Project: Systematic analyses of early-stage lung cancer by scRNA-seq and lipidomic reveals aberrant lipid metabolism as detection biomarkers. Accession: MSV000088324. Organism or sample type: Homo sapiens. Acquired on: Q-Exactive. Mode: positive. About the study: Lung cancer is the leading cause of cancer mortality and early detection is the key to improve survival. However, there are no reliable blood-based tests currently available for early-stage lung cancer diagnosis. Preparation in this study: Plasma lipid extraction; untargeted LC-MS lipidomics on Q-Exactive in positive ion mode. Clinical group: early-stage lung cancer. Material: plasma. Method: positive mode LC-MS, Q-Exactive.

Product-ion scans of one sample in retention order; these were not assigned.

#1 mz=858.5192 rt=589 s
- ++++ [over 70%]: 184.074
- ++ [10 to 30%]: 858.521 86.097
- + [up to 10%]: 198.090 125.000 60.082

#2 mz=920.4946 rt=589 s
- ++++ [over 70%]: 184.074
- ++ [10 to 30%]: 125.000 86.097
- + [up to 10%]: 185.078

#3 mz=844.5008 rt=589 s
- ++++ [over 70%]: 184.074
- ++ [10 to 30%]: 125.000 86.097
- + [up to 10%]: 844.505 185.078 91.929 60.082

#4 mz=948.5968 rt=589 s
- ++++ [over 70%]: 184.074
- ++ [10 to 30%]: 890.547 86.097
- + [up to 10%]: 891.548 185.077 125.000

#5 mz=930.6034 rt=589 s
- ++++ [over 70%]: 184.074
- ++ [10 to 30%]: 872.561 86.097
- + [up to 10%]: 873.562 185.078 125.000

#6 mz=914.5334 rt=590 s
- ++++ [over 70%]: 184.074
- ++ [10 to 30%]: 914.535 657.510 125.000 86.097
- + [up to 10%]: 855.449 658.510 469.328 146.982 91.928

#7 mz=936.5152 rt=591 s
- ++++ [over 70%]: 184.074
- ++ [10 to 30%]: 125.000 86.097
- + [up to 10%]: 936.510 185.077

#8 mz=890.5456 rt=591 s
- ++++ [over 70%]: 184.074
- ++ [10 to 30%]: 890.546 125.000 86.097

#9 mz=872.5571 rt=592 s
- ++++ [over 70%]: 184.074
- ++ [10 to 30%]: 125.000 86.097
- + [up to 10%]: 872.557 185.077

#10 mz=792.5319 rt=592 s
- ++++ [over 70%]: 184.074
- ++ [10 to 30%]: 792.532 125.000 86.097
- + [up to 10%]: 91.932 60.082

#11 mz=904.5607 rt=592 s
- ++++ [over 70%]: 184.074
- ++ [10 to 30%]: 904.566 125.000 86.097
- + [up to 10%]: 185.078

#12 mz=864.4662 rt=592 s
- ++++ [over 70%]: 184.074
- ++ [10 to 30%]: 125.001 86.097
- + [up to 10%]: 864.462 185.078 60.082

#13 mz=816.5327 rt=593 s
- ++++ [over 70%]: 184.074
- ++ [10 to 30%]: 816.533 125.001 86.097
- + [up to 10%]: 185.078 60.082

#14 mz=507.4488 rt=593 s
- ++++ [over 70%]: 59.061
- ++ [10 to 30%]: 431.386 430.382 165.092
- + [up to 10%]: 164.084 60.065

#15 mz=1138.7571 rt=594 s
- ++++ [over 70%]: 219.175 163.112
- +++ [30 to 70%]: 1138.744 731.418 675.355 619.292 563.230 184.074 107.050
- ++ [10 to 30%]: 843.539 841.416 787.476 785.359 729.291 676.351 564.232 205.123 149.060 86.097 83.050
- + [up to 10%]: 953.545 897.469 842.425 788.477 732.418 415.175 220.178 203.144

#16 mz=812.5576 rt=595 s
- ++++ [over 70%]: 184.074
- ++ [10 to 30%]: 812.559 86.097
- + [up to 10%]: 185.078 125.000 60.082

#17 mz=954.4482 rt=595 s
- ++++ [over 70%]: 184.074
- ++ [10 to 30%]: 954.461 125.000 86.097
- + [up to 10%]: 198.090 185.078

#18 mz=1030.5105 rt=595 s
- ++++ [over 70%]: 184.074
- ++ [10 to 30%]: 1030.514 125.001 86.097

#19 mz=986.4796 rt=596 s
- ++++ [over 70%]: 184.074
- ++ [10 to 30%]: 986.483 125.000 86.097
- + [up to 10%]: 185.078

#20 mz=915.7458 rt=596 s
- ++++ [over 70%]: 469.374 184.074
- ++ [10 to 30%]: 470.377 125.000 86.096
- + [up to 10%]: 880.583 658.529 146.983 91.931

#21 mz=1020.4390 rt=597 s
- ++++ [over 70%]: 184.074
- +++ [30 to 70%]: 86.097
- ++ [10 to 30%]: 1020.442 125.000
- + [up to 10%]: 198.089 185.077

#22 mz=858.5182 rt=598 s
- ++++ [over 70%]: 184.074
- ++ [10 to 30%]: 858.520 125.000 86.097
- + [up to 10%]: 413.269 60.082

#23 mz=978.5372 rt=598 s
- ++++ [over 70%]: 184.074
- ++ [10 to 30%]: 978.536 125.000 86.097
- + [up to 10%]: 920.500 198.090 185.077

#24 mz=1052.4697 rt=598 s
- ++++ [over 70%]: 184.074
- ++ [10 to 30%]: 1052.471 125.000 86.097
- + [up to 10%]: 185.077

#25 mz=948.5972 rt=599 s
- ++++ [over 70%]: 184.074
- ++ [10 to 30%]: 890.547 86.097
- + [up to 10%]: 891.549 185.078 125.000

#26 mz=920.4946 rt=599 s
- ++++ [over 70%]: 184.074
- ++ [10 to 30%]: 125.000 86.097
- + [up to 10%]: 920.500 185.078

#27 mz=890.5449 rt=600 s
- ++++ [over 70%]: 184.074
- ++ [10 to 30%]: 890.546 86.097
- + [up to 10%]: 125.000

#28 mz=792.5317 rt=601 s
- ++++ [over 70%]: 184.074
- ++ [10 to 30%]: 792.533 125.000 86.097
- + [up to 10%]: 60.082

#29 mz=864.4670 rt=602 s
- ++++ [over 70%]: 184.074
- ++ [10 to 30%]: 125.000 86.097
- + [up to 10%]: 185.078 60.082

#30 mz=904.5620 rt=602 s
- ++++ [over 70%]: 184.074
- ++ [10 to 30%]: 904.573 125.000 86.097
- + [up to 10%]: 198.090 185.077
